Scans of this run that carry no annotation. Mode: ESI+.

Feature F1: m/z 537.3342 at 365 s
# MAJOR [>20%]
537.335
# MODERATE [5-20%]
149.008,186.084,249.007,334.837,372.139,377.334,420.059,426.679,456.832,471.152,492.954,509.060

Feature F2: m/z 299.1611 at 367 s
# MAJOR [>20%]
239.169,239.234,243.104,247.062,255.006,257.243
# MODERATE [5-20%]
141.093,169.956,267.048,289.148,297.198

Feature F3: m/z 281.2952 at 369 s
# MAJOR [>20%]
281.296
# MODERATE [5-20%]
133.101,164.917,277.851
# MINOR [<5%]
218.253

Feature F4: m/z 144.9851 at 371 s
# MAJOR [>20%]
121.962,144.983
# MODERATE [5-20%]
100.068,127.081

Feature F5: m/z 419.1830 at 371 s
# MAJOR [>20%]
99.986,285.114,419.185
# MODERATE [5-20%]
146.977,230.109,295.058,312.193,336.318,352.303,395.154,417.206

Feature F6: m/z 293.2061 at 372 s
# MAJOR [>20%]
293.207
# MODERATE [5-20%]
109.066,177.048,177.125,221.123

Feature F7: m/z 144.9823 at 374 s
# MAJOR [>20%]
84.081,121.966,122.975
# MODERATE [5-20%]
122.163

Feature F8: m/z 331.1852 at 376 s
# MAJOR [>20%]
331.190
# MODERATE [5-20%]
275.123,276.130
# MINOR [<5%]
87.097,151.078,199.169,245.036,275.076,307.092,308.161,316.159,327.076,329.060

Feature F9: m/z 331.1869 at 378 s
# MAJOR [>20%]
275.131,331.184
# MODERATE [5-20%]
125.082,189.162,218.050,276.134,277.129,295.261,303.082,327.097,329.175,329.232
# MINOR [<5%]
235.023,277.902,299.033

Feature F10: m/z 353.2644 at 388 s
# MAJOR [>20%]
307.070,353.263
# MODERATE [5-20%]
139.156,153.165,227.265,245.232,264.101,271.136,293.209,295.230,330.321,331.243,331.299,332.275,334.047,343.363,351.094,351.247
# MINOR [<5%]
351.206,351.312

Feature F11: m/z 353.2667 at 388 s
# MAJOR [>20%]
353.266
# MODERATE [5-20%]
95.010,109.098,178.009,179.970,188.828,230.092,230.143,231.129,270.764,274.984,293.177,307.071,315.200,317.204,327.085,329.322,331.293,331.989,350.304,351.248
# MINOR [<5%]
165.069,285.111,291.853,331.262,349.309

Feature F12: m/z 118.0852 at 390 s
# MAJOR [>20%]
118.086
# MODERATE [5-20%]
100.039

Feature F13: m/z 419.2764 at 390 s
# MAJOR [>20%]
419.275
# MODERATE [5-20%]
134.069,224.938,301.158,355.220,407.778,415.368

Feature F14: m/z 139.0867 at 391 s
# MAJOR [>20%]
139.086
# MODERATE [5-20%]
93.068

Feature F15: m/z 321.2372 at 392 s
# MAJOR [>20%]
177.147,303.841,313.093,317.112
# MODERATE [5-20%]
170.044

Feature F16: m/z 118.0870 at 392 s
# MAJOR [>20%]
112.969,118.086
# MODERATE [5-20%]
107.962,113.962

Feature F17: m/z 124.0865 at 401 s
# MAJOR [>20%]
124.086
# MODERATE [5-20%]
97.099

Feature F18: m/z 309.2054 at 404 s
# MAJOR [>20%]
117.085,165.058,278.258,309.201
# MODERATE [5-20%]
249.101,249.176,265.072

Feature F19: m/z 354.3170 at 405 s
# MAJOR [>20%]
233.079,271.096,287.059,295.202,354.314
# MODERATE [5-20%]
95.021,131.088,149.066,176.016,256.203,295.093,325.094,331.264,331.321,333.306,340.040

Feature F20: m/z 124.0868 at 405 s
# MAJOR [>20%]
113.959,124.083
# MODERATE [5-20%]
114.970

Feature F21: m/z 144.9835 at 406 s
# MAJOR [>20%]
121.963,131.957,144.985

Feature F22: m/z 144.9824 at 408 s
# MAJOR [>20%]
121.964,131.959,144.980
# MODERATE [5-20%]
116.970,126.088,128.049

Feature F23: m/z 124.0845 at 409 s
# MAJOR [>20%]
123.089,124.086
# MODERATE [5-20%]
123.071,123.116,123.962

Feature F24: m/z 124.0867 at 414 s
# MAJOR [>20%]
124.086
# MODERATE [5-20%]
96.047

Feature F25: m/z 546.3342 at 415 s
# MAJOR [>20%]
319.103,375.176,431.232,487.300,488.300
# MODERATE [5-20%]
118.092,263.028,263.050,264.045,277.219,280.098,280.953,321.117,337.031,370.948,374.760,375.123,376.177,389.248,392.253,393.142,432.197,432.242,485.045,486.976,487.182,506.960,544.390

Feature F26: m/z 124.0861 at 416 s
# MAJOR [>20%]
116.978,124.084

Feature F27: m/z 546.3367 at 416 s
# MAJOR [>20%]
119.087,263.044,319.114,375.171,376.174,431.225,487.295
# MODERATE [5-20%]
217.198,243.076,278.013,292.196,297.042,319.091,362.220,377.201,412.204,432.221,488.265,488.306,489.289,509.293,543.433
# MINOR [<5%]
139.070,390.042,431.399,487.892

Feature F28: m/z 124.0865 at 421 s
# MAJOR [>20%]
124.090
# MODERATE [5-20%]
84.960,115.962

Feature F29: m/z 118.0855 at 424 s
# MAJOR [>20%]
118.086
# MODERATE [5-20%]
113.957

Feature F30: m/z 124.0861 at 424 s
# MAJOR [>20%]
124.082
# MODERATE [5-20%]
123.091,124.023,124.037

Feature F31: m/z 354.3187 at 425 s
# MAJOR [>20%]
141.112,285.005,331.270,331.304,349.301
# MODERATE [5-20%]
113.068,135.081,139.110,144.088,222.890,251.270,252.147,303.167,314.307,318.196,321.233,331.215,352.264
# MINOR [<5%]
332.315

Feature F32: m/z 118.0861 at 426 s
# MAJOR [>20%]
118.086
# MODERATE [5-20%]
98.953

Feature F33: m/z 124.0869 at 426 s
# MAJOR [>20%]
124.087
# MODERATE [5-20%]
98.962

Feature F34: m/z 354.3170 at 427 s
# MAJOR [>20%]
159.119,256.981,293.160,307.014,331.307
# MODERATE [5-20%]
195.099,220.835,313.266

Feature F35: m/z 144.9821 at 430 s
# MAJOR [>20%]
121.968,144.986
# MODERATE [5-20%]
103.958,122.967

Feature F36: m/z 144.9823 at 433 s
# MAJOR [>20%]
103.957,121.967,131.966,144.980
# MODERATE [5-20%]
86.094,100.110,104.952,121.939,123.966

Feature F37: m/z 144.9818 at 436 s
# MAJOR [>20%]
121.964,144.979
# MODERATE [5-20%]
103.941,103.955,122.975

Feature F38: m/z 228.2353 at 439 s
# MAJOR [>20%]
78.007,84.080,205.931,211.064

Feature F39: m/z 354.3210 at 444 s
# MAJOR [>20%]
95.081,111.115,212.213,289.069,309.313,313.291,324.156,331.305,332.313,337.331,354.324
# MODERATE [5-20%]
129.075,131.086,212.197,230.147,235.245,239.191,245.229,286.271,301.230,310.316,319.303,327.082,331.223,336.299,336.331,350.296,352.276

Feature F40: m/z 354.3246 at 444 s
# MAJOR [>20%]
89.042,131.082,142.951,191.150,212.203,213.205,228.195,244.020,254.205,255.209,295.246,296.769,310.172,310.307,312.047,313.312,319.289,331.186,331.295,332.301,336.330
# MODERATE [5-20%]
190.848,230.136,283.172,287.967,337.208,349.307,350.285

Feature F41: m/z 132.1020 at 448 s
# MAJOR [>20%]
86.096,132.099
# MODERATE [5-20%]
121.967

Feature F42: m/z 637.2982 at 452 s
# MAJOR [>20%]
198.956,239.045,244.107,333.035,337.011,337.023,393.080,470.107,525.173,581.200,581.250,582.251,599.241
# MODERATE [5-20%]
110.014,227.045,233.861,297.113,337.234,353.042,393.032,429.292,469.110,525.012,525.103,581.128,582.320,583.247,583.294

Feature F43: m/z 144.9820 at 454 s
# MAJOR [>20%]
121.966,144.981
# MODERATE [5-20%]
103.951,131.963
# MINOR [<5%]
123.966,128.905

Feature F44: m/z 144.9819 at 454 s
# MAJOR [>20%]
121.966,131.961,144.981
# MODERATE [5-20%]
85.031,103.959
# MINOR [<5%]
123.968

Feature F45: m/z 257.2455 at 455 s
# MAJOR [>20%]
80.951,99.113,111.084,114.032,129.091,145.098,163.151,167.141,173.980,197.072,213.075,215.072,216.207,219.191

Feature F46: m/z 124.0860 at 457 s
# MAJOR [>20%]
124.086
# MODERATE [5-20%]
123.047,123.077,123.963

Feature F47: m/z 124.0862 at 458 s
# MAJOR [>20%]
124.086
# MODERATE [5-20%]
123.088,123.117,123.947,123.963,124.035,124.114

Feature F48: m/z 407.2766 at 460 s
# MAJOR [>20%]
407.277
# MODERATE [5-20%]
164.931,206.149,241.251,283.279,330.158,363.296,365.121,405.162,405.222,405.286
# MINOR [<5%]
249.054

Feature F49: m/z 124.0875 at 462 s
# MAJOR [>20%]
124.087
# MODERATE [5-20%]
115.958

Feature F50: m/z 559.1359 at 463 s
# MAJOR [>20%]
225.022,282.049,373.109,557.414,559.135
# MODERATE [5-20%]
223.061,223.095,225.071,228.016,267.988,269.114,286.002,292.777,301.051,305.185,373.066,385.289,498.862,557.270
# MINOR [<5%]
538.364

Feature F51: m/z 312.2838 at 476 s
# MAJOR [>20%]
253.251,271.263
# MODERATE [5-20%]
95.078,97.100,123.115,131.109,145.107,151.154,155.176,179.175,216.158,254.255,272.267,289.270,290.281
# MINOR [<5%]
103.077,109.103,111.115,117.091,137.122,149.134,183.212,191.173,212.145,212.794,244.238,270.274,272.219

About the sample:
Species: Staphylococcus epidermidis
Mass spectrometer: maXis
Study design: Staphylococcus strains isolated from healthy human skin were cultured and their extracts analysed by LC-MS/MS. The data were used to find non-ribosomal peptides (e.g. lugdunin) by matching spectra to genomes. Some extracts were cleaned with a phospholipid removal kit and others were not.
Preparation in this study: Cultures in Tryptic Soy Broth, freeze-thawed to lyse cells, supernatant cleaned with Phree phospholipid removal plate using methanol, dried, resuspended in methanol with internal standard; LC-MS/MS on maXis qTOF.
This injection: medium: Tryptic Soy Broth; extract: methanol; setting: healthy human skin isolate; material: bacterial culture supernatant extract
Project: Staphylococcus healthy skin isolates
